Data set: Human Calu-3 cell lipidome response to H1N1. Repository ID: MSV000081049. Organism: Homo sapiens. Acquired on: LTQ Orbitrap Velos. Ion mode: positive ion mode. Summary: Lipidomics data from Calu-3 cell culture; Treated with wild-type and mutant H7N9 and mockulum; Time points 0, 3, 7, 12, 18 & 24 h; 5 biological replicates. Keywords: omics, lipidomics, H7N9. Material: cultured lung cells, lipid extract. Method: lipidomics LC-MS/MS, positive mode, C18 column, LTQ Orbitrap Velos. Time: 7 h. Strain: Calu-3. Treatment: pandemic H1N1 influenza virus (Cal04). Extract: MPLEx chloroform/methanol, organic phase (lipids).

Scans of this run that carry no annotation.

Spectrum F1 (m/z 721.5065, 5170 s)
(184.039 999)
(703.545 491)
(702.687 173)
(661.657 169)
(595.528 168)
(660.981 155)
(662.934 102)
(704.501 101)
(185.169 96)
(397.453 85)
(537.588 81)
(691.815 69)
(619.970 60)
(533.529 60)
(683.423 58)
(413.217 56)
(618.984 50)
(583.572 48)
(712.558 48)
(593.350 48)
(594.414 45)
(647.871 41)

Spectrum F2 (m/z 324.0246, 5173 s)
(263.965 999)
(264.965 539)
(305.312 191)
(306.259 178)
(278.098 52)
(307.202 45)
(212.102 38)
(279.998 36)
(268.069 30)
(179.181 29)
(154.062 26)
(277.217 23)
(262.263 21)
(250.169 20)
(225.214 20)

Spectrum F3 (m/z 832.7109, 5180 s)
(184.010 999)
(814.596 218)
(185.030 156)
(815.458 87)
(745.447 78)
(773.595 68)
(576.210 65)
(775.357 56)
(796.819 54)
(486.216 50)
(561.617 46)
(801.285 40)
(790.348 38)
(185.989 37)
(649.777 37)
(355.093 33)
(682.783 33)
(465.481 33)
(532.435 32)
(677.866 31)
(630.349 30)
(800.493 29)

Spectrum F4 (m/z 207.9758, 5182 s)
(191.204 999)
(149.026 747)
(180.109 675)
(194.113 615)
(165.006 453)
(66.096 317)
(139.102 239)
(152.065 214)
(173.026 197)
(96.958 191)
(205.121 188)
(187.980 166)

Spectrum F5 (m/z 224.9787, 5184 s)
(207.143 999)
(179.101 548)
(208.224 421)
(206.176 319)
(208.992 316)
(182.196 283)
(166.039 145)
(189.187 139)
(85.048 132)
(197.187 109)
(148.119 106)
(168.110 93)
(173.197 62)
(183.106 54)

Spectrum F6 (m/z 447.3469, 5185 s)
(289.146 999)
(141.113 577)
(307.180 289)
(99.072 102)
(429.389 57)
(387.133 48)
(149.118 45)
(389.133 42)
(430.242 35)
(307.829 23)
(303.191 21)

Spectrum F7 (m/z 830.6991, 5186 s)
(184.023 999)
(812.402 51)
(813.462 48)
(770.621 29)
(592.557 26)
(185.004 23)

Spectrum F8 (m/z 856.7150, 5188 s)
(183.990 999)
(797.704 99)
(838.622 91)
(839.779 54)
(796.487 32)
(592.580 28)

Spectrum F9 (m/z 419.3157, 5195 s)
(275.081 999)
(419.322 549)
(127.088 467)
(401.294 432)
(293.199 364)
(148.994 174)
(359.165 155)
(402.289 88)
(361.152 58)
(383.305 57)
(375.240 55)
(273.888 45)
(363.246 43)
(376.120 40)
(373.284 37)
(410.382 33)
(377.273 32)
(135.094 30)
(247.150 26)
(374.221 26)
(345.184 25)
(297.234 25)

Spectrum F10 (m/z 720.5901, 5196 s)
(720.581 999)
(184.022 918)
(702.271 276)
(703.305 132)
(594.412 112)
(660.192 99)
(593.557 91)
(676.516 68)
(635.235 63)
(690.699 57)
(639.236 55)
(533.250 46)
(704.078 31)
(661.301 31)
(580.550 31)
(546.420 30)
(573.574 30)
(688.657 29)
(577.097 28)
(663.527 26)
(505.569 25)
(684.446 24)

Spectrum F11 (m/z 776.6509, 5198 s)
(184.060 999)
(758.488 294)
(759.480 234)
(733.715 137)
(591.505 110)
(716.875 90)
(752.060 82)
(714.750 67)
(255.012 61)
(185.083 58)
(682.673 57)
(718.306 41)
(703.801 40)
(620.361 39)
(689.681 39)
(672.610 38)
(566.386 36)
(288.149 35)
(545.765 34)
(496.447 34)
(698.882 34)
(658.802 33)

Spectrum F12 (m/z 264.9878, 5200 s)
(222.976 999)
(264.987 794)
(223.978 430)
(224.979 127)
(221.992 75)
(247.972 41)

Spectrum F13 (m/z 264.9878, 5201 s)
(247.245 999)
(205.183 207)
(219.124 198)
(207.034 161)
(246.267 133)
(248.254 118)
(139.136 103)
(209.132 73)
(177.182 67)
(137.090 65)
(181.177 62)
(204.146 57)
(230.205 55)
(237.167 53)
(245.092 49)
(147.183 41)
(169.059 39)
(205.958 37)
(120.043 33)
(108.099 31)
(151.191 29)
(228.229 29)

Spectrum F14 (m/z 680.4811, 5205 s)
(662.576 999)
(663.414 674)
(624.717 376)
(620.393 309)
(661.717 292)
(595.198 272)
(638.162 232)
(622.186 211)
(519.614 160)
(606.313 156)
(311.214 156)
(608.480 143)
(603.501 136)
(619.662 132)
(469.212 131)
(645.461 128)
(617.210 120)
(396.838 118)
(484.391 116)
(652.357 94)
(584.753 91)
(658.473 90)

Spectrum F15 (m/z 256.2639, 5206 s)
(238.087 999)
(239.084 409)
(198.201 262)
(196.199 156)
(214.110 140)
(213.143 132)
(220.073 111)
(228.132 99)
(210.142 92)
(221.253 77)
(137.175 74)
(200.202 63)
(212.194 63)
(181.077 51)
(183.003 44)
(184.175 42)
(224.220 40)
(203.129 38)
(199.094 37)
(154.963 31)
(128.073 30)
(129.990 28)

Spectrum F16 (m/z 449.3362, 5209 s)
(266.987 999)
(224.977 683)
(304.945 448)
(266.003 414)
(149.023 385)
(205.962 334)
(249.973 313)
(353.373 300)
(189.819 259)
(148.915 258)
(108.930 244)
(146.834 242)
(96.957 240)
(380.764 237)
(91.924 234)
(97.102 232)
(98.992 206)

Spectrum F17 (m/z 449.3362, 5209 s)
(431.338 999)
(389.068 728)
(391.152 312)
(390.234 257)
(405.661 228)
(432.220 204)
(291.207 180)
(142.130 131)
(407.197 129)
(290.349 119)
(404.188 94)
(413.331 87)
(361.269 87)
(440.710 76)
(375.230 75)
(407.920 75)
(393.246 74)
(406.495 67)
(417.353 66)
(447.275 64)
(331.207 58)
(421.260 56)

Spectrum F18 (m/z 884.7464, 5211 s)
(183.987 999)
(866.281 187)
(867.391 173)
(826.725 144)
(824.626 80)
(799.575 61)
(861.212 45)
(842.404 41)
(506.299 39)
(783.659 39)
(602.711 39)
(768.821 35)
(849.408 33)
(756.746 32)
(821.318 31)
(629.370 31)
(810.843 30)
(627.699 30)
(450.216 30)
(760.603 30)
(822.417 29)
(601.737 29)

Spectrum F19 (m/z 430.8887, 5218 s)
(320.919 999)
(318.931 499)
(208.993 95)
(413.273 43)
(210.964 40)

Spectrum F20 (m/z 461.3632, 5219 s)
(461.359 999)
(443.346 396)
(401.153 271)
(289.068 210)
(444.359 162)
(141.075 138)
(303.146 133)
(403.314 99)
(452.161 96)
(459.138 90)
(321.279 74)
(417.210 72)
(307.234 71)
(155.097 69)
(329.263 66)
(384.212 64)
(402.023 62)
(433.348 55)
(376.081 53)
(404.308 43)
(415.284 37)
(419.130 36)

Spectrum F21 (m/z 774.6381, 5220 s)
(184.029 999)
(731.785 131)
(756.474 125)
(757.616 93)
(714.438 74)
(730.886 68)
(712.428 48)
(518.749 42)
(601.510 37)
(651.640 35)
(689.705 34)
(716.749 32)
(184.995 25)
(366.432 25)
(760.533 25)
(724.196 25)
(588.205 24)
(537.368 24)
(517.597 23)
(546.451 23)
(630.513 23)
(519.548 21)

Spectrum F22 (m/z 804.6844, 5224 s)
(183.981 999)
(786.380 126)
(744.505 92)
(787.489 91)
(745.646 80)
(591.391 53)
(185.028 37)
(540.310 35)
(566.605 35)
(758.665 32)
(684.255 29)
(761.667 25)
(770.577 24)
(773.142 23)
(703.354 23)
(632.700 21)
(768.627 21)
(397.275 20)

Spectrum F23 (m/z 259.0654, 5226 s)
(241.208 999)
(217.126 419)
(242.200 319)
(215.095 286)
(231.167 190)
(230.274 186)
(203.140 177)
(240.236 163)
(161.128 160)
(216.131 151)
(199.078 149)
(185.097 137)
(213.134 136)
(146.889 114)
(200.021 96)
(115.009 94)
(157.098 79)
(165.077 72)
(132.032 69)
(121.066 68)
(187.105 62)
(177.192 53)

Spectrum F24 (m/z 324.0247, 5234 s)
(263.976 999)
(264.981 620)
(306.168 292)
(305.295 284)
(263.324 199)
(307.195 148)
(262.232 55)
(289.207 51)
(266.023 49)
(225.145 48)
(267.265 47)
(243.087 41)
(177.125 40)
(234.206 38)
(239.222 37)
(278.185 35)
(314.948 34)
(205.226 30)
(280.213 28)
(280.999 24)
(277.283 24)
(201.152 23)

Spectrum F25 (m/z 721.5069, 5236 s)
(184.073 999)
(185.076 239)
(133.086 239)
(247.206 133)
(291.231 130)
(186.077 73)
(121.065 50)
(165.091 37)
(147.080 33)
(533.377 32)
(177.113 30)
(398.997 24)
(131.072 24)
(149.096 23)
(261.231 23)
(609.412 21)
(410.205 21)

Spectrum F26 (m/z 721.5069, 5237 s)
(705.520 999)
(704.271 512)
(184.021 140)
(663.676 105)
(662.515 98)
(661.895 79)
(636.904 66)
(709.525 49)
(713.203 46)
(413.924 46)
(185.086 40)
(617.471 38)
(534.496 38)
(640.070 38)
(519.374 34)
(579.461 32)
(690.458 31)
(313.288 30)
(353.313 28)
(548.262 26)
(665.243 25)
(533.686 25)

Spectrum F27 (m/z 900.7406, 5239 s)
(841.676 999)
(883.030 576)
(184.019 448)
(601.641 277)
(883.783 249)
(621.519 215)
(882.047 197)
(717.832 105)
(868.173 96)
(599.664 92)
(815.871 77)
(520.561 73)
(859.202 71)
(864.230 70)
(619.344 70)
(714.610 67)
(838.991 65)
(815.103 59)
(603.744 58)
(715.286 56)
(843.615 54)
(752.558 52)

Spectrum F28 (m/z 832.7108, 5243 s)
(184.077 999)
(773.566 170)
(772.488 100)
(814.794 72)
(789.493 61)
(813.982 60)
(355.142 58)
(594.731 54)
(815.711 38)
(774.330 37)
(746.517 36)
(575.608 35)
(185.066 33)
(796.399 33)
(759.006 32)
(790.233 30)
(186.047 27)
(686.486 26)
(536.137 26)
(506.357 25)
(554.493 25)
(748.407 25)

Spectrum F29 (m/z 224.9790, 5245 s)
(207.134 999)
(208.116 356)
(168.135 273)
(124.167 156)
(221.075 107)
(137.029 88)
(183.044 86)
(168.912 85)
(163.101 70)
(99.022 46)
(83.000 43)
(182.219 36)
(157.874 34)
(151.047 32)

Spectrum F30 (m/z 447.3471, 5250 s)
(289.089 999)
(141.029 670)
(307.106 380)
(429.475 158)
(148.995 67)
(387.194 59)
(287.893 51)
(389.015 47)
(405.467 38)
(406.259 33)
(430.336 29)
(437.887 23)
(431.158 20)
(401.265 20)
